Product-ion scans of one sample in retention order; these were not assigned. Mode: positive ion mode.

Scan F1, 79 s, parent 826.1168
622.0295 999
188.0705 348
623.0336 270
205.0957 149
624.0493 143
621.9547 82
501.9546 61
479.2183 60
522.9474 60
296.1095 58
146.0615 56
406.8920 56
189.0771 45
747.0220 37

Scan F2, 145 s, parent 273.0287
108.0433 999
92.0483 333
156.0100 320
109.0473 162
110.0571 88
93.0521 55
157.0102 55
116.0286 48
121.0296 46
149.0959 41
159.0164 41
156.0684 40
184.0909 39
148.0537 38

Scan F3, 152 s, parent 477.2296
477.2303 999
107.0479 108
123.1183 80
124.0430 80
232.0942 76
161.0661 74
164.9895 72
252.1384 70
291.0803 70
373.1102 70
191.0793 68
249.0584 68
304.0856 68
115.0368 66

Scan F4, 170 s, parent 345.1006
181.0503 999
140.0471 274
182.0519 213
123.0438 177
165.0522 154
135.0426 148
251.0681 122
157.1025 118
111.0396 108
205.1194 108
153.0481 107
167.0706 84
177.0558 80
71.0458 76

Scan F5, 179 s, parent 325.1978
137.0593 999
163.0757 421
131.0491 249
325.1988 249
119.0511 160
280.1680 160
105.0719 137
151.0778 137
121.0600 132
133.0630 129
189.0949 124
203.1053 124
202.0773 119
138.0624 112

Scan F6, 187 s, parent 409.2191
409.2191 999
407.2047 276
379.2007 152
145.0905 130
263.0783 119
335.1837 119
153.1021 116
349.1693 116
209.0474 106
235.0950 100
139.0616 97
141.0602 97
159.0831 97
277.1375 97

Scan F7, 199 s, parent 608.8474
181.0545 999
287.1497 943
305.1583 879
177.1156 869
481.2587 851
393.2103 767
95.0467 703
477.2354 675
133.0863 666
89.0589 647
504.2435 610
137.0570 583
586.3060 583
283.1473 573

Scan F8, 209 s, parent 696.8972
133.0860 999
525.2838 447
177.1131 417
481.2603 390
239.1480 297
305.1609 288
331.1734 285
155.0692 258
131.0722 246
261.1325 237
349.1845 237
393.2116 222
441.2762 216
367.2075 210

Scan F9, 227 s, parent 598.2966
184.0733 999
595.3369 167
124.9998 87
185.0739 81
455.2652 60
477.2804 60
596.2941 58
241.1271 57
119.0853 54
173.0771 54
389.0753 54
439.2285 54
153.0528 53
167.0677 53

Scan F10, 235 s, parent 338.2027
338.2024 999
319.1879 898
121.0645 825
111.0815 767
105.0694 550
123.0788 536
153.0898 536
141.0933 521
127.0620 507
292.1546 492
151.0760 478
209.1425 478
256.0489 478
307.1071 478

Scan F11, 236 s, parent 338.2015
338.2004 999
319.1873 579
336.2111 492
123.0491 369
237.0657 311
105.0711 290
249.1453 290
263.0882 290
152.9938 282
109.8717 275
121.0602 275
91.0517 268
177.0930 268
291.1719 268

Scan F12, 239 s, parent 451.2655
451.2657 999
335.1832 440
449.2497 355
149.0976 114
394.2149 110
157.0831 104
151.0753 98
434.2533 95
95.0874 93
189.1096 92
336.1834 92
125.0945 90
393.2300 90
433.2577 90

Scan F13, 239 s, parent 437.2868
437.2865 999
435.2699 534
435.2349 314
419.2792 175
109.1061 105
417.2601 105
159.1182 99
377.2391 93
419.2333 93
319.1481 85
183.1031 68
323.1374 68
187.0783 67
171.0798 63

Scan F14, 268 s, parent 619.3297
619.3284 999
540.0054 539
457.2748 216
477.9920 187
558.0150 159
475.9952 123
413.9781 119
455.9874 105
331.9542 98
415.9745 79
393.9717 74
541.0101 72
329.9572 66
458.2852 49

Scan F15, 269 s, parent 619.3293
540.0061 999
619.3295 875
477.9904 437
558.0167 316
415.9724 249
475.9940 249
393.9719 233
457.2785 214
455.9865 191
331.9527 144
617.3607 139
351.9569 117
413.9766 114
373.9653 113

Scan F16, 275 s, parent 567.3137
565.3689 999
251.1237 615
564.3558 204
249.1128 183
233.1168 170
293.1378 146
349.1915 146
219.1392 136
379.1872 136
125.1254 133
177.0559 133
168.0990 115
277.1346 115
217.1080 112

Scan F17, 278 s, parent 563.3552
563.3599 999
561.3369 718
177.0536 390
227.1264 317
219.1008 213
149.0973 198
251.1239 195
293.1493 191
205.0825 188
249.1492 177
465.2924 170
125.0953 162
84.0888 155
137.0587 155

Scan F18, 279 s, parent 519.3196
519.3256 999
517.3043 358
217.1431 235
153.0922 232
125.0961 229
375.2555 188
125.0592 166
203.1269 147
149.0979 139
191.0672 136
237.0900 134
135.0806 126
335.1847 126
503.3175 123

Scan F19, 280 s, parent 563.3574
561.3329 999
251.1288 298
265.1389 258
127.1113 241
219.0972 237
291.1892 237
421.2650 210
177.0563 206
305.1419 206
202.1007 197
237.7559 197
209.1190 188
209.1539 184
227.1267 184

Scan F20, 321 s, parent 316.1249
149.0591 999
105.0328 718
150.0634 129
106.0351 93
245.0687 37
121.1008 34
110.1035 31
248.1319 31
283.0901 31
138.1052 26
279.1935 26
147.1213 25
240.2003 25
314.3242 25

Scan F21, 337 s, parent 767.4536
767.4513 999
765.4310 314
579.3483 189
437.2166 169
485.2974 111
227.1297 104
580.3536 102
211.0938 100
711.4203 97
184.0719 95
552.3450 93
391.2467 89
125.0609 87
257.1464 87

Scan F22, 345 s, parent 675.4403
227.2005 999
189.1143 598
672.4525 581
313.2675 511
157.0990 476
269.1524 470
673.3976 424
515.3228 412
217.1004 389
163.1268 378
564.0085 366
217.1461 354
314.2786 343
239.2343 337

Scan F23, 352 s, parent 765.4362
765.4387 999
763.4237 281
227.1261 151
387.2151 129
127.1114 122
577.3381 119
762.4141 107
125.0922 104
109.1022 102
491.2689 98
184.0718 96
351.2195 94
438.2256 94
245.1566 85

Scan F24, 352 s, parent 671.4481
671.4461 999
669.4280 298
669.3964 223
227.1269 196
669.3346 191
467.3169 188
421.3151 180
293.1802 158
125.0973 156
147.1137 156
133.1040 148
189.1120 148
157.1001 145
201.1338 137

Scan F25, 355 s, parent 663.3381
663.3377 999
167.1073 167
79.0533 163
661.4278 160
171.1038 148
184.0779 143
661.3367 143
137.1311 136
475.3120 136
109.0675 134
189.1114 131
275.1687 129
369.2237 127
558.0182 127

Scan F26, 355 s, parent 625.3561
622.0298 999
623.0320 352
625.3544 266
540.0063 173
475.9921 93
409.2159 75
558.0182 65
465.2447 64
415.9748 63
455.9850 61
541.0077 57
623.3749 54
393.9741 50
413.9783 45

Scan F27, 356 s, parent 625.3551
622.0292 999
623.0312 327
625.3557 227
540.0067 142
477.9894 97
558.0179 88
623.3727 85
541.0096 72
413.9738 69
393.9659 65
437.2517 59
239.1250 59
409.2221 53
455.9936 48

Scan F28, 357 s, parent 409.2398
320.2585 999
91.0543 359
300.1947 177
233.1911 77
149.0950 75
121.0633 65
133.0667 48
145.0666 48
177.1133 46
312.1707 43
321.2633 43
277.2171 39
387.2156 38
163.0753 37

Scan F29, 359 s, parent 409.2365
320.2576 999
91.0531 362
300.1956 237
409.2376 154
407.2682 135
233.1898 99
125.0564 98
251.0794 84
175.1478 74
271.1465 74
110.0722 72
121.0629 71
406.2632 70
233.0690 66

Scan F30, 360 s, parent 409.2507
320.2578 999
91.0537 411
407.2653 340
300.1960 217
406.2606 211
233.1860 102
321.2615 62
320.2120 53
95.0491 52
327.1701 51
109.1007 48
204.1386 47
123.0878 45
153.0652 44

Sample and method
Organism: Homo sapiens
Instrument: maXis
Time: clinic visit
Extract: methanol 100%
Treatment: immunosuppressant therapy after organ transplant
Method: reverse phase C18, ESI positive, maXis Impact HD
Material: face skin swab
Clinical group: transplant recipients, chronic illness
Side: Right
Data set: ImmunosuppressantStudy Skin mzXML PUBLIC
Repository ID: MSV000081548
